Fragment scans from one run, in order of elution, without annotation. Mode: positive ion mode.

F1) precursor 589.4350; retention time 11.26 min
175.0195   11, 232.0816   12, 254.0582   6, 309.1208   20, 309.2130   8, 310.1247   15, 353.3264   7, 393.2083   9, 420.2219   6, 449.2763   100, 449.3437   11, 449.3963   9, 450.2828   26, 450.7649   5, 452.7307   6, 455.4612   10, 480.0402   7, 511.7863   6, 512.5244   7, 554.4977   7, 586.4885   8, 586.5397   23, 586.6243   6, 587.4533   7, 587.5081   15, 587.5461   32, 587.6343   9, 589.4314   94

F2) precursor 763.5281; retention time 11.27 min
184.0698   2, 197.0790   7, 216.1798   2, 217.1001   2, 220.0678   2, 227.1810   2, 235.0966   12, 237.2150   3, 247.9967   3, 272.1106   2, 275.2055   3, 332.1997   2, 339.1897   2, 363.0230   3, 369.3080   3, 417.0346   3, 462.4038   2, 635.3638   2, 664.4549   2, 705.4071   4, 746.5176   2, 748.4986   2, 759.6175   3, 760.5872   2, 761.4916   3, 761.5251   4, 761.5798   2, 763.5233   100

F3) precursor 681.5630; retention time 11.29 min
265.2472   2, 347.2686   4, 349.2827   3, 363.2971   3, 367.2914   5, 381.3243   3, 383.2901   6, 384.3066   3, 389.2763   7, 397.3501   2, 399.2948   14, 400.2996   7, 403.3133   4, 412.3526   3, 417.3319   3, 453.2157   2, 455.3263   2, 480.2426   3, 551.3244   5, 557.2756   2, 579.3535   3, 605.3609   3, 646.5458   3, 661.5373   4, 679.4107   3, 679.5476   6, 679.6280   3, 681.5563   100

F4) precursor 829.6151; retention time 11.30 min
189.1020   2, 222.1593   2, 225.1644   2, 295.1608   2, 307.2608   7, 308.2672   5, 309.2592   2, 310.1926   2, 313.1967   2, 396.2064   2, 442.2300   2, 451.4041   2, 523.2669   2, 534.2442   2, 537.1669   2, 564.4756   2, 579.3471   6, 583.2565   2, 615.5511   2, 697.4500   2, 705.5145   2, 711.9805   2, 752.5206   2, 765.5426   3, 815.5715   2, 825.6705   2, 827.5742   2, 829.6161   100

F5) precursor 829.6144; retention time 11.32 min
167.0960   4, 185.1411   4, 243.2123   4, 311.0901   5, 322.1774   5, 323.1984   3, 335.3055   4, 338.1758   4, 340.1693   3, 425.2193   4, 442.2145   3, 481.3572   3, 579.3586   8, 656.4113   4, 685.5461   3, 686.5438   3, 705.4913   11, 706.5035   4, 706.5342   4, 707.4968   5, 731.6243   4, 738.4594   8, 751.5143   4, 763.5056   5, 799.6576   5, 827.5889   4, 827.6278   3, 829.6184   100

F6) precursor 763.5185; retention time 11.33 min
184.0769   19, 188.0818   16, 197.0798   13, 218.9863   11, 229.1991   15, 233.1376   13, 243.0576   12, 271.0932   11, 297.1762   11, 310.2703   11, 409.2674   12, 425.2097   14, 443.2143   18, 456.1562   18, 489.3560   14, 495.2528   19, 551.3203   19, 561.2498   12, 607.3920   24, 608.3992   14, 624.4653   11, 635.3463   31, 664.2985   12, 704.6865   12, 759.5691   17, 759.6253   11, 760.5823   11, 763.5289   100

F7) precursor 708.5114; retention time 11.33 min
247.2134   3, 255.0170   3, 429.2823   4, 437.3342   4, 439.1999   11, 440.2074   3, 495.2660   56, 496.2715   19, 497.3012   2, 505.3579   4, 537.3788   4, 551.3246   100, 552.3340   40, 553.3250   6, 583.8987   3, 595.4591   4, 607.3958   66, 608.3953   39, 609.3929   8, 611.5192   3, 663.4571   25, 664.4572   10, 665.4539   6, 678.5014   3, 687.4448   4, 704.8896   4, 705.3956   7, 706.6165   3

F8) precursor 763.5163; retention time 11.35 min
197.0918   14, 243.0619   18, 325.1361   13, 362.3511   18, 453.3549   11, 491.3005   10, 495.2697   31, 498.3664   17, 538.2024   17, 551.3292   37, 552.3283   13, 594.2664   11, 607.3864   37, 608.3873   12, 608.4321   11, 635.3501   16, 637.3638   16, 663.3118   17, 663.4650   19, 664.3118   74, 665.3304   28, 666.3026   26, 679.5829   13, 759.5745   11, 760.5073   17, 760.5953   15, 761.6072   12, 763.5271   100

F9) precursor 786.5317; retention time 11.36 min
184.0710   4, 233.1736   4, 275.2003   5, 439.2099   8, 476.1903   5, 495.2630   49, 496.2659   12, 497.2806   14, 551.3273   100, 552.3290   30, 552.5317   7, 553.3386   5, 607.3912   85, 608.3960   48, 609.3915   12, 611.6782   4, 626.5628   4, 663.4520   23, 664.4556   20, 665.4680   12, 671.5269   9, 720.5782   4, 733.4954   4, 749.5714   5, 783.1861   5, 783.5386   8, 784.6146   5, 784.6525   6

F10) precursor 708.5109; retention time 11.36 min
187.0447   3, 210.1843   2, 237.1418   3, 315.1971   2, 358.1453   3, 415.2916   4, 439.1959   7, 495.2638   55, 496.2694   22, 497.2657   3, 505.3793   3, 551.3267   100, 551.6360   4, 552.3334   32, 553.3289   8, 607.3909   77, 608.3885   29, 609.4104   7, 611.7313   2, 611.9234   2, 647.4192   2, 662.2953   2, 663.4526   30, 664.4553   10, 686.4300   3, 687.4429   8, 705.5754   2

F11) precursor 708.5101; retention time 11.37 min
187.1551   6, 203.0645   5, 203.1821   4, 207.1201   6, 276.1605   4, 315.1971   4, 415.2836   4, 429.2696   5, 439.2066   7, 462.2717   4, 470.2664   4, 495.2659   72, 496.2625   18, 551.3265   95, 552.3350   36, 553.3378   8, 607.3910   100, 608.3996   32, 609.3973   15, 648.4066   4, 663.4545   36, 664.4589   14, 669.5063   4, 673.6223   4, 687.4433   6, 705.8127   4, 706.4155   5, 706.4897   5

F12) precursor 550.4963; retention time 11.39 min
184.1681   14, 194.1545   25, 201.1614   14, 210.1975   19, 213.1591   19, 215.1840   30, 217.1946   20, 224.2019   22, 229.1919   14, 250.2321   15, 278.2482   28, 286.0128   16, 304.2511   14, 334.3055   14, 362.3431   16, 382.9746   19, 400.2107   16, 466.5056   15, 478.4895   14, 482.9819   13, 483.9865   12, 493.2381   20, 511.4518   19, 534.3211   15, 547.4142   18, 547.5118   15, 548.5126   16, 550.4999   100

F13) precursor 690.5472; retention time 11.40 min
173.0860   3, 199.1705   3, 278.2424   3, 340.0989   3, 364.3569   3, 375.2972   3, 389.2836   4, 394.2952   4, 407.2863   7, 411.3194   3, 416.1721   3, 429.3326   7, 513.4619   3, 552.4497   3, 575.4639   45, 576.4652   14, 577.4751   3, 671.5309   15, 672.5280   20, 673.5391   7, 686.4370   19, 686.5396   3, 687.4396   57, 687.5583   4, 687.6331   5, 688.4426   13, 688.5906   3, 690.5472   100

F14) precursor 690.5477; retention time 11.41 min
293.2231   2, 305.2569   2, 365.3157   4, 366.3150   2, 372.3315   2, 375.3052   3, 376.2818   3, 394.3082   2, 407.2891   3, 411.3227   7, 429.3252   4, 574.5921   3, 575.4650   39, 576.4688   22, 577.4714   8, 670.3904   2, 671.5329   19, 672.5249   18, 673.5038   3, 673.5425   2, 686.4203   3, 687.4371   21, 687.5787   3, 687.6167   4, 688.0078   2, 688.3713   2, 688.4473   9, 690.5452   100

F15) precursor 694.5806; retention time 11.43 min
251.2292   14, 365.3150   22, 375.3001   21, 376.2966   27, 393.3073   38, 394.2960   40, 395.3027   22, 397.3440   32, 399.3736   13, 411.3213   96, 412.3311   57, 429.3360   49, 467.2401   13, 527.2997   14, 575.5122   14, 576.4726   23, 577.4634   39, 656.5059   20, 673.5419   13, 676.5729   20, 679.6469   13, 690.5656   40, 691.5496   100, 691.6844   18, 692.4171   17, 692.5551   32, 692.6025   25, 694.5769   46

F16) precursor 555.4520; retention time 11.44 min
176.1743   16, 225.0477   19, 261.1224   15, 274.9736   7, 275.1384   16, 275.7281   9, 283.2828   10, 286.0076   8, 296.2895   19, 313.3259   9, 319.0534   11, 339.0404   10, 355.0708   12, 356.0635   7, 357.0686   9, 401.2779   16, 403.2870   12, 415.2900   100, 416.3000   17, 453.4338   10, 462.4942   7, 472.4878   8, 495.0313   7, 522.4983   8, 552.5436   16, 552.6199   8, 553.5452   14, 555.4462   97

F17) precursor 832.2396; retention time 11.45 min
225.0448   11, 239.0966   31, 281.0528   37, 282.0490   15, 285.0070   14, 299.0612   36, 301.0597   19, 341.0201   9, 355.0702   100, 356.0679   30, 357.0733   14, 359.0287   36, 361.0288   13, 373.0784   11, 400.9797   10, 415.0326   43, 416.0277   17, 429.0901   14, 430.0883   10, 504.1002   9, 579.3549   9, 705.4890   21, 706.5094   10, 763.5338   19, 766.5484   8, 812.6091   8, 829.6129   78, 830.6105   48

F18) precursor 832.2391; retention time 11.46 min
221.0850   11, 222.0842   12, 225.0431   29, 239.0938   42, 241.0895   8, 267.0009   9, 281.0539   15, 282.0476   10, 285.0137   12, 299.0618   47, 300.0612   26, 344.9790   15, 355.0697   95, 356.0709   20, 357.0693   13, 359.0269   31, 373.0829   14, 415.0350   26, 416.0425   14, 417.0317   11, 418.9922   10, 429.0835   9, 549.0216   8, 691.4828   14, 705.4958   20, 817.6275   10, 829.6102   100, 830.6219   55

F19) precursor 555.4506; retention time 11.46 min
225.0398   7, 267.0127   10, 285.0026   7, 287.1782   7, 297.2727   4, 298.2997   9, 299.0610   10, 355.1307   3, 388.3971   6, 393.3025   4, 401.2749   16, 402.2743   5, 405.0121   6, 411.3410   4, 415.2982   23, 416.2852   5, 468.3885   5, 518.5350   7, 526.4152   7, 536.3911   5, 537.3320   3, 552.4800   4, 552.5684   13, 553.3888   5, 553.5533   4, 555.4517   100

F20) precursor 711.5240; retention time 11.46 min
183.0606   9, 183.0818   7, 203.1772   9, 217.1901   8, 232.1017   7, 237.2165   7, 239.8606   6, 310.3058   9, 311.2909   7, 429.2672   18, 465.4126   9, 467.0251   7, 512.4393   6, 557.2750   10, 591.5328   6, 593.3752   16, 594.3724   7, 601.4789   9, 607.3861   10, 611.4887   6, 619.4109   9, 695.6227   10, 697.4409   19, 698.4514   8, 708.7546   7, 709.5253   15, 709.5860   15, 711.5197   100

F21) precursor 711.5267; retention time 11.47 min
177.0591   14, 183.0625   14, 197.1889   7, 267.2076   6, 296.1840   6, 306.1990   6, 328.3307   6, 409.3302   6, 474.0912   6, 481.3204   6, 499.3041   9, 557.2589   7, 565.3845   6, 571.2897   13, 593.3757   7, 619.3951   8, 645.5549   8, 662.4600   6, 679.4903   7, 682.4921   12, 693.5161   9, 697.4294   7, 698.4459   9, 708.6362   7, 709.5020   6, 709.5780   13, 709.6539   9, 711.5218   100

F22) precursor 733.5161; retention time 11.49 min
223.1494   2, 227.1798   2, 229.1218   2, 233.2312   1, 243.0760   2, 247.1293   2, 258.0864   2, 307.2688   2, 369.2513   2, 432.4552   2, 442.2955   2, 496.3863   1, 504.9954   1, 538.4564   2, 560.4578   2, 623.4543   2, 673.5428   2, 675.4958   1, 678.3985   1, 695.5307   2, 703.4980   2, 714.7089   2, 719.5004   1, 730.5027   4, 730.5762   3, 730.6373   2, 731.6262   4, 733.5165   100

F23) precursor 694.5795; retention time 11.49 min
189.0142   16, 223.1303   16, 285.1479   21, 311.2942   19, 327.0872   17, 366.3011   17, 375.2990   59, 376.2861   29, 393.3117   34, 394.2917   29, 397.3429   44, 411.3264   100, 412.3163   36, 429.3288   46, 537.5076   22, 576.4688   24, 577.4658   27, 579.3318   16, 597.4918   18, 645.4218   17, 647.3013   16, 658.5452   17, 674.5191   22, 690.5461   38, 691.5513   78, 692.5126   17, 692.5674   43, 692.6545   30

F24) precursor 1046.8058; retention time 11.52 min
171.1214   5, 177.1187   5, 213.1348   3, 217.1112   4, 245.2249   4, 246.2292   4, 307.2632   95, 308.2697   13, 309.2795   100, 310.2830   27, 311.2796   4, 318.1653   4, 321.3392   3, 335.2917   9, 353.3167   4, 379.2279   4, 429.2768   4, 439.3726   3, 575.2556   3, 604.8694   3, 629.8390   5, 669.0170   4, 670.5455   3, 769.3907   4, 822.5502   3, 1042.7380   4, 1043.8701   3, 1046.8157   17

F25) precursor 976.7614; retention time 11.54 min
227.0265   13, 264.2293   12, 281.2455   12, 282.0833   13, 283.2605   92, 284.2643   12, 299.0602   28, 307.2617   100, 308.2664   12, 355.0668   12, 400.9784   11, 416.3365   12, 449.2631   10, 495.2000   19, 499.3343   12, 504.2212   12, 655.5176   15, 672.5224   12, 678.5450   12, 702.4453   11, 713.0384   11, 748.5819   15, 844.7103   13, 909.6778   11, 915.2370   10, 941.6357   11, 972.7001   10, 974.6971   11

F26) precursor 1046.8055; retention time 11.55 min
219.1755   11, 307.2611   80, 309.2803   100, 322.1275   14, 335.2980   15, 344.2036   16, 351.2830   14, 353.3012   9, 385.1386   14, 404.2852   14, 408.1680   12, 417.2722   13, 421.0286   14, 545.4183   10, 553.9982   13, 594.9184   11, 718.9850   11, 749.4831   10, 761.4988   12, 788.0511   19, 803.5684   12, 822.5079   10, 922.6718   11, 980.0729   13, 1018.6755   13, 1042.8282   12, 1043.9586   12, 1046.8143   31

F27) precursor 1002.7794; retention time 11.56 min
227.0378   3, 285.0096   5, 289.2574   4, 299.0607   12, 307.2624   100, 308.2653   17, 309.2791   100, 310.2837   25, 343.0163   3, 351.2845   5, 353.3051   7, 354.3070   3, 355.0681   20, 356.0698   15, 357.0606   7, 358.0707   6, 359.0290   8, 360.0299   7, 371.1001   10, 372.1039   4, 373.0978   6, 374.0973   4, 417.0349   4, 429.0862   6, 431.0897   8, 447.1190   3, 1000.7495   5, 1002.7785   13

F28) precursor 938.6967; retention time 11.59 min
231.1737   10, 232.1712   5, 269.2407   6, 283.2631   19, 284.2663   8, 294.2437   7, 297.2770   6, 298.2705   9, 307.2647   13, 361.2914   5, 363.2729   5, 377.2782   6, 433.2866   8, 513.2993   6, 578.3678   6, 625.4402   8, 641.5241   5, 716.5323   5, 754.5090   5, 791.5803   5, 807.6031   5, 808.5992   5, 838.6213   7, 855.9674   6, 934.5456   5, 935.5524   5, 935.9065   5, 938.7022   100

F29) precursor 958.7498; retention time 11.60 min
204.1323   3, 205.2076   2, 289.2521   2, 291.0083   2, 295.2420   2, 307.2625   82, 308.2654   19, 309.2770   100, 310.2827   20, 311.2803   4, 312.2879   2, 325.2146   3, 333.2789   4, 335.3084   3, 351.2845   5, 352.2862   2, 353.3074   3, 663.4480   3, 664.8083   2, 688.4398   4, 790.6375   2, 814.6196   2, 897.5593   3, 901.7305   8, 955.7793   2

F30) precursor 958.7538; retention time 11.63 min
289.2513   3, 307.2618   100, 308.2657   26, 309.2789   86, 310.2812   25, 311.2819   3, 333.2782   2, 351.2886   5, 353.3033   2, 958.7574   11

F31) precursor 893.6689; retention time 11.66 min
282.2515   4, 283.2601   14, 284.2668   15, 307.2610   6, 308.2704   11, 309.2693   3, 314.0867   3, 333.1370   3, 514.2234   3, 537.2226   3, 549.2368   3, 559.2397   3, 591.2612   10, 592.2573   12, 593.2618   16, 594.2675   3, 608.4314   3, 609.2802   6, 610.2698   8, 611.2687   4, 612.2793   5, 613.2352   7, 706.5059   3, 814.5773   4, 890.5784   4, 890.6500   4, 891.6445   3, 893.6688   100

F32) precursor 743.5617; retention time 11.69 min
175.1470   17, 177.1633   30, 183.0661   69, 197.0797   27, 203.0712   23, 203.1762   31, 203.1951   31, 205.0833   19, 207.0948   20, 217.0983   18, 221.0803   100, 223.0988   19, 227.1785   18, 228.0709   19, 229.1945   23, 235.1019   51, 246.0901   21, 247.1057   18, 249.1209   26, 259.2431   23, 261.1124   28, 315.1603   26, 420.2565   18, 461.4154   30, 685.5065   18, 711.5300   93, 712.5350   34, 741.5986   58

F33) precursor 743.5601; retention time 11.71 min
177.1667   37, 183.0654   65, 184.0705   26, 187.0798   30, 189.0902   25, 189.1596   25, 197.0788   72, 203.0678   70, 205.1954   40, 207.0647   34, 209.0791   34, 217.2048   27, 221.0786   66, 231.2198   27, 235.0946   100, 247.0991   36, 247.1342   42, 259.2441   36, 261.1119   85, 263.1203   33, 285.2531   25, 297.1488   30, 311.1664   24, 317.1763   30, 395.3640   27, 685.5162   26, 711.5234   75, 743.5671   29

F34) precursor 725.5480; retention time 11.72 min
169.0882   12, 175.1455   16, 189.1600   15, 197.0799   100, 203.1769   23, 217.1967   19, 235.0942   29, 237.1054   14, 249.1108   14, 255.1458   11, 263.1278   43, 265.1503   11, 280.1863   11, 302.1991   11, 305.1871   12, 315.1566   12, 317.1785   20, 321.1777   14, 333.1877   12, 337.2145   13, 349.2195   14, 351.2971   12, 355.1906   18, 356.1835   11, 686.5129   18, 694.5195   21, 723.6006   15, 725.5461   47

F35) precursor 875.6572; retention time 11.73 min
205.1955   1, 211.1555   1, 263.2360   2, 290.2641   1, 291.2190   1, 307.2574   4, 308.2656   7, 309.2791   3, 310.2777   7, 312.3065   2, 339.2780   1, 413.0728   1, 513.3451   1, 565.3449   1, 593.2647   3, 594.2683   2, 708.6313   1, 710.1485   1, 710.9797   2, 743.5013   1, 817.7271   2, 833.5456   1, 855.5102   2, 871.5550   3, 872.5635   2, 872.7076   1, 873.6403   3, 875.6575   100

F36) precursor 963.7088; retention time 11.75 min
243.2194   6, 284.2717   5, 296.2673   9, 307.2704   6, 308.2729   15, 309.2762   23, 310.2736   7, 311.2827   8, 322.2780   5, 382.3483   5, 406.2273   5, 408.1568   5, 427.2509   8, 593.2220   6, 629.4033   6, 653.2328   6, 687.1693   5, 688.3123   5, 703.4297   5, 764.5127   5, 843.8643   5, 901.7380   12, 909.5461   20, 910.5533   9, 948.2731   8, 961.6156   6, 961.7078   6, 963.7113   100

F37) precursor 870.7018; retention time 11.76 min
307.2626   83, 308.2655   21, 309.2776   100, 310.2814   22, 311.2835   3, 870.6994   3

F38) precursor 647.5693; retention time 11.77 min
167.9917   7, 168.0252   8, 168.9921   7, 217.1959   7, 237.2202   9, 301.2068   11, 306.3004   10, 308.2831   10, 309.2922   7, 333.2890   54, 336.2988   6, 351.3017   100, 352.2791   17, 352.3049   15, 354.2525   6, 369.3121   58, 371.3357   6, 391.2867   6, 397.3377   7, 409.3323   6, 412.4608   7, 533.4526   17, 563.5434   8, 564.6060   6, 629.5118   7, 630.4966   15, 644.6060   10, 645.6151   20

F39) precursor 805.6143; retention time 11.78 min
173.0753   3, 238.2606   2, 265.1048   2, 283.2633   4, 285.2687   3, 308.2604   5, 329.7212   2, 538.8977   3, 583.2695   3, 598.4891   3, 623.4899   2, 669.5582   5, 670.5579   3, 681.3903   2, 683.4241   17, 684.4363   10, 709.4378   5, 710.4377   3, 711.5383   3, 742.5984   4, 747.5260   3, 787.4929   15, 788.4839   4, 801.6526   4, 802.9156   3, 803.6016   2, 803.8860   3, 805.6146   100

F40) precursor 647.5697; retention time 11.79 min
219.2111   9, 237.2192   5, 247.1451   8, 279.2650   6, 305.3026   14, 309.2905   10, 317.2517   6, 333.2881   24, 334.2895   17, 351.2975   100, 351.3386   8, 352.2989   30, 369.3100   25, 374.2659   11, 387.3206   6, 391.3043   8, 392.2946   8, 397.3213   6, 397.3484   7, 533.4515   25, 534.4481   12, 572.5404   7, 629.5121   12, 630.4997   11, 630.5312   6, 644.6182   6, 645.5091   12, 645.6114   18

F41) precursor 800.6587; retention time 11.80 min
201.1333   6, 217.0129   9, 229.2178   6, 282.2529   7, 283.2635   89, 284.2644   26, 307.2613   100, 307.3181   7, 308.2709   9, 309.2675   6, 341.1331   6, 433.2860   5, 537.4921   6, 557.2780   8, 576.4039   5, 683.4185   21, 684.4292   6, 705.5167   17, 709.4575   6, 712.5267   6, 723.5082   7, 731.6035   6, 734.6631   12, 737.5404   7, 787.4990   8, 798.4739   6, 798.6552   13, 800.6633   11

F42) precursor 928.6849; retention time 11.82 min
191.1388   5, 195.1309   5, 223.0596   3, 244.1618   4, 249.0952   4, 259.2441   3, 274.1457   3, 313.0908   3, 316.1553   4, 324.0360   5, 338.2863   3, 355.0749   6, 356.0673   3, 371.1059   5, 393.2294   3, 448.3481   3, 575.4460   3, 650.2792   5, 651.2762   17, 652.3003   5, 731.6978   3, 866.6494   4, 868.6696   5, 873.6500   4, 901.5724   4, 925.6905   7, 926.6529   10, 928.6822   100

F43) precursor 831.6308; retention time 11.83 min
221.0820   1, 267.0856   1, 268.0931   1, 285.0943   1, 286.0996   1, 307.2626   4, 308.2635   3, 309.2779   3, 310.2832   5, 311.2867   1, 317.0701   1, 330.2653   1, 391.2485   1, 565.3418   1, 579.3524   1, 684.4169   1, 691.4835   1, 692.4868   1, 695.5655   1, 706.5131   1, 765.5450   1, 767.6128   1, 773.5914   1, 775.5789   1, 787.4975   1, 827.5825   1, 829.5690   1, 831.6301   100

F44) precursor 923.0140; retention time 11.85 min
210.2240   7, 224.1403   5, 274.1392   4, 299.0568   5, 312.1290   5, 313.0072   6, 316.1581   5, 341.9508   6, 345.1619   7, 350.1649   6, 360.1541   14, 362.1608   33, 380.1619   7, 391.2788   4, 510.3141   4, 523.4178   6, 628.4380   4, 677.9636   4, 683.2763   4, 684.4265   5, 767.6622   5, 790.0046   6, 806.4301   5, 828.6272   5, 918.7034   5, 919.6855   61, 920.6890   44, 923.0137   100

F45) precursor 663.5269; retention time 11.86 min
219.1762   5, 247.2449   5, 252.2296   5, 265.2510   9, 331.2734   5, 334.3177   5, 339.3011   16, 340.2807   6, 349.2841   44, 350.2693   13, 367.2925   38, 368.2794   19, 383.3294   5, 385.3041   100, 386.2904   14, 393.3078   5, 397.3425   16, 403.3164   72, 411.3224   6, 438.3206   7, 483.2679   5, 550.4505   5, 631.5339   12, 645.5079   5, 649.5505   8, 650.5407   9, 660.5401   5, 663.5354   20

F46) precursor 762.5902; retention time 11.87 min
184.0714   20, 207.2139   5, 209.0790   5, 216.1369   5, 232.0642   5, 243.0664   5, 331.3039   5, 356.1659   4, 358.1009   5, 383.1746   6, 391.3423   5, 397.3876   5, 444.4372   5, 463.3786   4, 604.4693   12, 632.4731   4, 650.4600   8, 673.4982   5, 675.3951   5, 695.5716   5, 703.6242   5, 706.6253   8, 725.5521   11, 726.5493   8, 734.5286   8, 759.4499   5, 760.6124   8, 762.5882   100

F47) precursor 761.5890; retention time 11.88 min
184.0758   6, 199.1170   3, 218.9921   4, 249.0457   3, 256.1450   4, 273.1232   3, 278.1354   3, 283.2765   4, 289.1925   3, 294.1411   3, 308.2589   3, 355.0688   3, 451.3894   3, 472.3252   3, 538.3370   6, 539.3797   3, 543.5268   4, 604.4553   4, 650.4670   5, 651.4623   4, 706.6286   5, 725.5389   12, 726.5447   7, 733.5153   4, 758.6604   4, 759.5757   7, 759.6302   9, 761.5889   100

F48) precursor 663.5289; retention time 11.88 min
217.1965   5, 220.1738   5, 225.2208   4, 242.2507   4, 245.0945   5, 265.2516   9, 301.0709   5, 321.2869   4, 322.2716   7, 331.2711   5, 339.2976   17, 349.2830   46, 350.2706   12, 365.3203   4, 367.2967   33, 368.2809   27, 385.3049   100, 386.2942   10, 397.3392   19, 403.3142   46, 411.3158   4, 419.3264   8, 483.2552   5, 631.5366   10, 632.5215   7, 649.5499   11, 650.5353   6, 663.5222   33

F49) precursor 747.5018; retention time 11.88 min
179.0703   4, 211.0649   4, 215.1787   4, 257.0802   4, 289.1635   4, 343.2274   4, 347.2045   3, 348.2218   4, 381.2939   7, 498.3615   4, 549.4620   4, 648.5100   4, 652.3472   4, 685.5328   4, 686.6541   3, 711.5231   100, 711.6336   7, 712.5273   48, 713.5256   14, 714.5320   5, 719.5461   4, 743.5843   3, 744.1096   5, 744.5294   4, 744.6281   6, 745.5186   5, 745.5659   4, 745.6480   9

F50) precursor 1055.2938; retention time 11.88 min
221.0879   27, 239.0927   16, 281.0517   16, 282.0504   11, 295.1171   11, 298.0757   12, 299.0619   16, 300.0656   14, 301.0603   20, 355.0723   100, 355.2314   11, 356.0666   31, 357.0757   33, 359.0197   20, 361.0231   15, 373.0884   20, 415.0375   35, 416.0440   24, 429.0873   71, 430.0942   23, 431.0901   18, 431.1158   14, 443.1521   11, 475.0173   15, 476.0047   12, 503.1087   30, 729.9407   11, 831.0932   11

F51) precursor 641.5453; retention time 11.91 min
201.0305   11, 239.2350   9, 252.2301   13, 283.2602   9, 308.2894   10, 322.2911   14, 339.2932   12, 340.2867   8, 349.2848   51, 350.2728   46, 353.3055   10, 367.2927   40, 368.2857   26, 371.3272   15, 372.3399   8, 383.3248   14, 385.3033   100, 386.2982   38, 387.3120   9, 393.3043   9, 403.3170   31, 404.3215   18, 606.5149   13, 623.5492   10, 624.5289   14, 638.5451   14, 639.5454   15, 641.5485   43

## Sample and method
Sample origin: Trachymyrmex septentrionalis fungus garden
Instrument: maXis
Material: fungus garden
Method: C18 reversed phase, ESI, maXis Q-TOF
Extract: dichloromethane/methanol
Dataset: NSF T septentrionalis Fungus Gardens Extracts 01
